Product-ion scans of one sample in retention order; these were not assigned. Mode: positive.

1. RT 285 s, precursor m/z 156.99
74.938 30
92.948 11
97.008 9
106.992 19
115.964 100
125.003 25
133.975 20

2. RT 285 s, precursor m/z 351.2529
67.055 55
71.086 74
79.055 66
81.070 90
93.070 100
95.086 69
99.081 39
105.070 59
107.086 70
119.086 59
121.101 59
133.101 60
135.117 66
147.117 60
159.117 38
161.132 42
179.143 45
259.206 71

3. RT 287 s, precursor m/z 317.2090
60.045 18
78.091 2
172.802 2
227.201 3
280.265 2
317.208 100

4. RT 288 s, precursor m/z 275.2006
67.055 22
69.070 24
79.055 24
81.070 37
91.055 45
93.070 27
95.086 35
105.070 67
107.086 31
119.086 79
121.101 22
131.086 26
133.101 100
145.101 26
147.117 56
159.117 25
173.132 21
275.200 71

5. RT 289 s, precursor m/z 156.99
74.938 31
78.997 4
92.948 11
97.008 8
106.992 19
115.964 100
125.003 26
133.975 20

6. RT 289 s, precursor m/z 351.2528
67.055 31
79.055 18
81.070 39
93.070 43
95.086 44
105.070 24
107.086 32
111.044 25
119.086 25
121.101 32
133.101 33
135.117 41
137.060 100
145.101 18
147.117 46
149.132 24
161.132 28
259.205 39

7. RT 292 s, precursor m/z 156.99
74.938 31
92.948 10
97.008 8
106.992 17
115.964 100
125.003 23
133.975 21

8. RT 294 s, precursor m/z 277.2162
63.958 33
67.055 61
69.071 31
79.055 57
81.070 71
83.086 23
93.070 100
95.086 57
105.070 28
107.086 96
109.102 41
119.086 32
121.101 66
133.101 36
135.117 75
147.117 27
149.132 33
277.216 92

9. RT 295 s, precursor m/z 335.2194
93.070 5
105.071 6
121.101 7
135.118 6
195.100 10
244.929 4
335.219 100

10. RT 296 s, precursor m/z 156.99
74.938 31
92.949 9
97.008 7
106.993 16
115.965 100
125.003 22
133.975 21

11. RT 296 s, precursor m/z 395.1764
98.097 100
182.155 17
311.118 53

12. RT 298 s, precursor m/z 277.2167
55.019 30
55.055 34
67.055 49
69.070 31
79.055 56
81.070 68
91.055 29
93.070 100
95.086 54
107.086 72
109.101 28
111.081 68
121.101 60
133.101 40
135.117 49
147.117 29
149.133 31
277.216 44

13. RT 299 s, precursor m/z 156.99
74.938 33
92.949 10
97.008 7
106.993 16
115.965 100
125.003 21
133.975 21

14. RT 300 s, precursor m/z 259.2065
67.055 25
69.071 25
81.071 39
91.055 31
93.071 26
95.086 30
105.071 62
107.086 33
119.086 86
133.102 73
145.102 35
147.117 72
159.117 45
161.133 33
173.133 28
185.133 25
213.164 36
259.206 100

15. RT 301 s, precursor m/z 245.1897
81.070 40
95.086 42
105.070 26
107.086 33
109.101 36
121.101 40
145.101 70
147.117 37
157.101 30
159.117 61
161.132 31
171.116 54
185.132 34
187.148 28
199.147 35
217.195 32
227.179 92
245.189 100

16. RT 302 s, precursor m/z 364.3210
88.076 9
91.055 100
102.092 5
118.086 4
242.247 14
256.263 57
257.266 4
272.258 35
364.321 28

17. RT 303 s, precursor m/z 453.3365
81.070 42
95.086 100
107.086 59
109.101 64
119.085 62
121.101 52
133.101 45
135.117 36
145.101 36
147.117 54
149.133 49
159.116 36
161.132 46
173.132 46
175.148 37
187.148 47
189.163 39
201.164 65

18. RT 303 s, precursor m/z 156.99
74.938 31
92.948 10
97.008 7
106.992 17
115.964 100
125.003 21
133.975 20

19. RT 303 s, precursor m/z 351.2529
67.055 32
79.055 40
81.070 53
91.055 33
93.070 88
95.086 50
105.070 63
107.086 77
119.086 67
121.101 59
133.101 86
135.117 78
145.101 35
147.117 82
149.132 36
159.117 40
161.132 59
259.205 100

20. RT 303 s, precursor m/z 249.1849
81.070 18
93.070 14
95.086 41
105.070 14
107.086 24
109.101 36
119.086 22
121.101 17
123.117 12
133.101 23
135.117 13
147.117 37
161.133 18
189.164 14
203.179 100
204.183 12
231.174 32
249.185 32

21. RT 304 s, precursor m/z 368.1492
228.066 8
284.055 100
285.061 16
299.078 9
300.086 27

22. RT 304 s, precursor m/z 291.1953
55.055 5
69.070 4
81.070 15
83.086 8
93.070 9
95.049 4
95.086 4
97.102 9
105.070 4
107.049 3
107.086 10
119.086 11
131.086 5
135.080 4
145.101 4
147.080 5
273.183 4
291.195 100

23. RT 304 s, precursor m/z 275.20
55.055 12
67.055 21
79.054 21
81.070 33
91.055 43
93.070 31
95.086 25
105.070 61
107.086 25
109.102 12
119.086 75
121.101 20
133.101 100
135.117 12
145.101 24
147.117 68
159.116 25
275.200 66

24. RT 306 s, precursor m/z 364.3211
91.055 100
118.087 4
242.247 15
256.263 60
272.258 28
364.322 30

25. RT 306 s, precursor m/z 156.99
74.938 30
92.948 10
97.008 5
106.992 14
115.964 100
125.003 19
133.975 21

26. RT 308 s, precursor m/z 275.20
55.055 24
67.055 30
69.071 27
79.055 21
81.070 48
91.055 35
93.070 41
95.086 38
105.070 65
107.086 35
119.086 53
121.101 22
131.086 34
133.101 74
145.101 38
147.117 68
159.117 31
275.200 100

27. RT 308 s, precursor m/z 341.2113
69.070 10
93.070 4
107.086 4
109.101 17
121.101 10
165.055 6
177.054 5
201.091 24
203.106 6
219.101 100
220.106 5
267.139 5
285.148 19
341.211 91

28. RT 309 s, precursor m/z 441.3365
69.070 15
81.070 68
83.086 12
85.065 11
95.086 98
107.086 12
109.101 42
121.101 15
123.117 43
135.117 14
137.132 100
149.132 16
159.116 10
185.132 11
187.148 10
199.148 14
215.143 18
223.133 11

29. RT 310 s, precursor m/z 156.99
74.938 32
92.948 10
97.008 6
106.992 15
115.964 100
125.003 21
133.975 21

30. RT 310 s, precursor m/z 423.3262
69.071 38
81.070 58
95.086 100
105.070 37
107.086 46
109.101 76
119.086 46
121.101 49
123.117 53
133.101 51
135.117 38
147.117 40
149.133 34
159.117 33
161.133 41
187.148 69
213.164 35
377.321 56

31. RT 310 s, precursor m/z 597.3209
116.972 5
311.079 6
323.080 6
478.248 15
479.252 6
497.219 38
498.227 24
499.228 4
513.251 62
514.255 7
515.223 9
531.262 100
532.265 12
533.279 9

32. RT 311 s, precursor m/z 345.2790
69.070 21
81.070 46
93.070 40
95.086 92
105.070 19
107.086 66
109.101 35
119.086 19
121.101 100
123.117 18
133.101 24
135.117 25
145.101 22
159.117 22
173.133 18
177.164 40
187.148 19
201.164 25

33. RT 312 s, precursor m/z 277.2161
67.055 9
69.070 7
79.055 10
81.070 21
93.070 16
95.086 10
107.086 14
109.065 7
109.101 5
111.044 12
121.101 16
133.101 5
135.117 16
137.060 100
138.063 5
147.117 5
149.132 6
161.096 5

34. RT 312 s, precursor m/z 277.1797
67.055 6
69.070 5
79.055 7
81.070 16
93.070 12
95.086 8
107.086 11
109.065 6
111.044 11
121.101 12
133.101 5
135.117 11
137.060 100
147.117 5
149.132 5
161.096 5

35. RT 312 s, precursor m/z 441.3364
67.055 11
69.071 16
81.070 65
83.086 11
85.065 13
95.086 97
107.086 11
109.101 45
121.101 15
123.117 47
135.117 15
137.132 100
149.132 12
159.117 10
177.126 10
199.147 12
215.143 19
395.328 10

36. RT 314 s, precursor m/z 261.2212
67.055 45
79.055 56
81.070 69
93.070 100
95.086 66
105.070 24
107.086 82
109.101 32
119.086 25
121.101 91
133.101 30
135.117 77
145.101 26
149.132 63
161.132 26
163.148 46
243.211 51
261.221 65

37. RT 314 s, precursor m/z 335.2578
57.034 30
67.055 75
69.070 19
79.055 24
81.070 99
93.070 50
95.086 100
107.086 41
109.101 57
119.085 21
121.101 46
123.117 23
133.101 20
135.117 53
147.117 23
149.132 36
261.221 28
335.258 32

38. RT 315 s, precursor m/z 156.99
74.938 30
92.948 9
97.008 6
106.992 12
115.964 100
125.003 17
133.975 20

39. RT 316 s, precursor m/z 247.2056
81.070 36
95.086 39
105.070 21
107.086 32
109.102 27
119.086 23
121.102 25
133.101 35
135.117 24
145.101 24
147.117 35
149.133 23
159.117 36
173.132 54
189.164 21
203.179 48
229.195 100
247.206 86

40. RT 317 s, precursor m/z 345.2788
69.071 34
71.050 23
81.070 62
93.070 66
95.086 71
105.070 40
107.086 69
109.101 98
119.086 47
121.101 100
133.101 46
135.117 45
137.096 33
147.117 33
149.133 21
159.117 22
161.133 32
175.148 36

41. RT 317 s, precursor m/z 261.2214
67.055 39
79.055 40
81.070 62
93.070 100
95.086 71
107.086 71
109.101 42
119.086 41
121.101 70
133.101 45
135.117 65
147.117 49
149.133 40
163.148 37
173.133 40
203.179 42
243.211 45
261.220 42

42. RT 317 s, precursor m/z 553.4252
55.055 38
67.055 62
81.070 90
93.070 49
95.086 100
107.086 51
109.101 50
119.086 64
121.101 42
131.086 45
133.101 49
145.101 82
157.101 69
159.117 61
171.116 51
173.132 42
185.132 51
199.148 41

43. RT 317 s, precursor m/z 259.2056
95.086 18
105.070 53
117.070 34
119.086 46
131.085 39
133.101 61
143.086 30
145.101 39
147.117 43
157.101 22
159.117 100
161.132 19
171.117 31
173.132 66
185.132 45
199.148 32
241.195 22
259.205 43

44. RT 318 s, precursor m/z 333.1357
131.000 28
140.985 23
143.000 19
157.016 19
167.000 20
169.016 30
170.995 20
174.990 70
177.021 31
181.015 23
185.011 43
189.006 100
191.037 21
199.026 34
201.006 20
203.021 25
215.021 20
315.163 79

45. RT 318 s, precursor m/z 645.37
169.016 22
174.990 54
185.011 47
189.006 100
191.037 22
199.026 43
201.006 26
203.021 49
211.026 20
215.021 27
223.026 27
237.042 25
251.058 20
277.073 24
330.123 21
331.134 26
332.138 28
333.137 56

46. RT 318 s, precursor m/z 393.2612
95.086 5
98.097 100
182.154 16
311.117 52
393.261 74

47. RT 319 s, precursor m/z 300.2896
57.071 15
58.066 38
71.086 10
85.102 8
104.071 64
282.279 5
300.290 100

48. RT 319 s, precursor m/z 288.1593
201.078 10
202.086 10
204.102 7
232.097 100
233.100 6
288.159 16

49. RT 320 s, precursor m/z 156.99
74.938 31
92.949 10
97.008 5
106.992 13
115.964 100
125.003 17
133.975 21

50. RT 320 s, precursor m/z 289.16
201.078 11
202.086 11
204.102 7
232.097 100
233.100 22
289.163 5

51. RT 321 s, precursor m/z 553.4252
67.055 62
69.071 42
81.070 82
93.070 44
95.086 100
105.070 47
107.086 50
109.102 53
119.086 49
131.086 47
133.101 46
145.101 61
157.101 59
159.117 55
171.117 57
173.132 41
185.133 58
553.430 47

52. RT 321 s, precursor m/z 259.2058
105.070 48
117.070 36
119.086 60
129.070 20
131.086 43
133.101 60
143.085 33
145.101 61
147.117 52
157.101 25
159.117 100
161.133 27
171.117 32
173.133 71
185.133 48
199.148 27
241.195 22
259.206 53

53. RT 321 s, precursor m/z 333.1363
131.000 41
140.985 27
143.000 23
155.000 21
157.016 20
167.000 25
169.016 32
170.995 23
174.990 77
177.021 25
185.011 52
189.006 100
191.037 20
199.026 31
201.006 20
203.021 27
209.011 19
315.163 65

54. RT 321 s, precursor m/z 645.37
169.016 21
174.990 54
185.011 49
189.006 100
199.026 47
201.005 26
203.022 55
205.052 22
209.011 20
211.027 29
223.026 19
231.069 19
263.057 23
277.073 20
330.125 20
331.133 26
332.138 28
333.136 75

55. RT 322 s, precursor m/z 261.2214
67.055 44
79.055 50
81.070 69
93.070 100
95.086 72
107.086 92
109.101 41
119.086 40
121.101 91
133.101 52
135.117 66
145.101 46
147.117 77
161.133 61
187.148 48
203.179 90
243.211 73
261.221 57

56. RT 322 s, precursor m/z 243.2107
69.071 8
81.070 8
95.086 14
107.086 9
109.101 9
119.086 11
121.101 9
131.086 14
133.101 9
135.117 10
145.101 31
147.117 13
159.117 28
161.133 14
173.132 29
187.148 40
201.164 21
243.211 100

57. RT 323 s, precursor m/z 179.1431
81.070 9
93.070 9
95.086 9
96.938 3
102.949 3
105.070 14
107.086 3
109.102 3
119.086 23
121.101 42
123.081 34
133.101 7
137.096 6
141.091 5
155.975 8
161.132 64
162.136 4
179.143 100

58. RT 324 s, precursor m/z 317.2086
57.071 9
59.080 7
60.045 10
81.070 15
88.076 9
93.070 13
95.086 10
97.065 9
106.086 17
133.101 10
298.311 8
317.208 100

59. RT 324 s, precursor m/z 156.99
74.938 32
92.948 11
97.008 4
106.992 11
115.964 100
125.003 14
133.975 20

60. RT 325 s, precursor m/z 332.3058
60.056 100
69.070 30
72.056 10
81.070 54
95.086 12
137.132 5
196.181 22
332.306 8

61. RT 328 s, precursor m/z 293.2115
57.034 20
67.055 24
79.055 21
81.070 38
91.055 15
93.070 30
95.086 26
105.070 22
107.086 25
109.102 16
119.086 20
121.102 17
131.086 19
133.101 19
147.117 14
219.175 100
275.201 17
293.212 15

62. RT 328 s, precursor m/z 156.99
74.938 32
92.949 11
97.008 5
106.992 12
115.964 100
125.003 15
133.975 21

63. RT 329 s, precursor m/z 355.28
55.055 28
67.055 65
69.070 56
81.070 100
83.086 48
93.070 36
95.086 90
97.101 38
107.086 25
109.101 70
121.101 47
123.117 35
133.101 30
135.116 32
147.116 26
149.132 23
161.132 24
308.899 31

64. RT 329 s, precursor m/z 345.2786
64.041 76
69.070 35
81.070 63
93.070 61
95.086 74
107.086 94
109.101 58
119.086 31
121.101 100
123.117 30
133.101 34
135.117 32
147.117 31
149.132 43
161.132 24
173.132 31
175.148 24
255.232 93

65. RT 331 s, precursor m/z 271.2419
69.070 34
81.070 58
95.086 53
107.086 45
109.101 45
119.086 30
121.101 35
123.117 24
147.117 47
149.132 30
159.117 27
161.132 42
163.148 23
173.132 26
187.148 29
201.164 27
215.179 45
271.242 100

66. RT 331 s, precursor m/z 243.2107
81.070 16
95.086 21
105.070 10
107.086 15
109.101 13
119.086 13
121.101 13
131.085 12
133.101 12
135.117 15
145.101 23
147.117 16
159.117 26
161.132 15
173.133 38
187.148 38
201.164 23
243.211 100

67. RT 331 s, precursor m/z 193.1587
69.070 50
71.050 33
81.070 21
85.065 20
93.070 33
95.049 30
95.086 34
107.086 46
109.065 87
109.101 31
111.117 27
119.086 40
123.117 40
133.101 38
135.117 82
137.096 24
175.148 81
193.159 100

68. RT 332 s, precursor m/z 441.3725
81.070 48
95.086 82
107.086 54
109.101 100
119.086 53
121.102 69
123.117 41
127.112 36
133.101 76
135.117 74
147.117 69
149.132 68
159.117 41
161.132 61
163.148 36
203.179 50
205.158 34
217.195 41

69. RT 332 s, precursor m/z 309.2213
69.070 27
81.070 45
93.070 64
95.049 48
95.086 43
105.070 46
107.086 34
109.101 28
119.086 56
121.101 100
131.085 36
133.101 40
145.101 44
157.101 33
159.117 37
171.117 24
185.133 24
309.221 39

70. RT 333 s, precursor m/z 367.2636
69.070 10
81.070 26
95.086 33
105.070 9
107.086 17
109.102 26
119.085 9
121.101 23
145.101 20
159.116 21
187.148 60
199.149 10
201.163 23
231.137 29
271.167 9
321.257 100
339.268 44
367.264 38

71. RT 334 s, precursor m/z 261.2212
69.070 63
81.070 77
93.070 55
95.086 97
97.101 39
105.070 38
107.086 69
109.101 61
119.086 44
121.101 100
133.101 47
135.117 70
147.117 79
161.132 60
173.132 48
187.148 51
203.179 91
243.211 45

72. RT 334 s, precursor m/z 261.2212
69.070 56
81.070 71
93.070 43
95.086 74
105.070 34
107.086 64
109.101 44
119.086 37
121.101 86
133.101 44
135.117 67
147.117 73
159.117 39
161.132 60
173.132 32
187.148 55
203.179 100
243.210 44

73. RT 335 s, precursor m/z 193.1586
69.070 30
71.050 25
81.070 17
85.065 15
93.070 24
95.050 30
95.086 25
107.086 40
109.065 100
109.101 20
119.086 31
123.117 26
133.101 29
135.117 55
137.096 21
149.133 14
175.148 63
193.159 70

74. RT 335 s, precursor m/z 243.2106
81.070 15
83.086 8
95.086 20
107.086 13
109.101 14
119.086 15
121.101 22
133.101 11
135.117 17
145.101 16
147.117 19
149.132 9
159.117 29
161.132 17
173.132 45
187.148 55
201.163 29
243.210 100

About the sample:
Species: Euphorbiaceae
Instrument: Q-Exactive Plus
Study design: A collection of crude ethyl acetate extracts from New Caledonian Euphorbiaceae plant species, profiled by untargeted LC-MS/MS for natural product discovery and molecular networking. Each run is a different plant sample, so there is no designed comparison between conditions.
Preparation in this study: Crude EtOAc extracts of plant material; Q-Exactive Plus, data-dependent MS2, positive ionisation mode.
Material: plant crude extract
Extract: ethyl acetate
Method: Q-Exactive Plus, ddMS2, positive mode
Setting: New Caledonia
Title: New Caledonian Euphorbiaceae part1
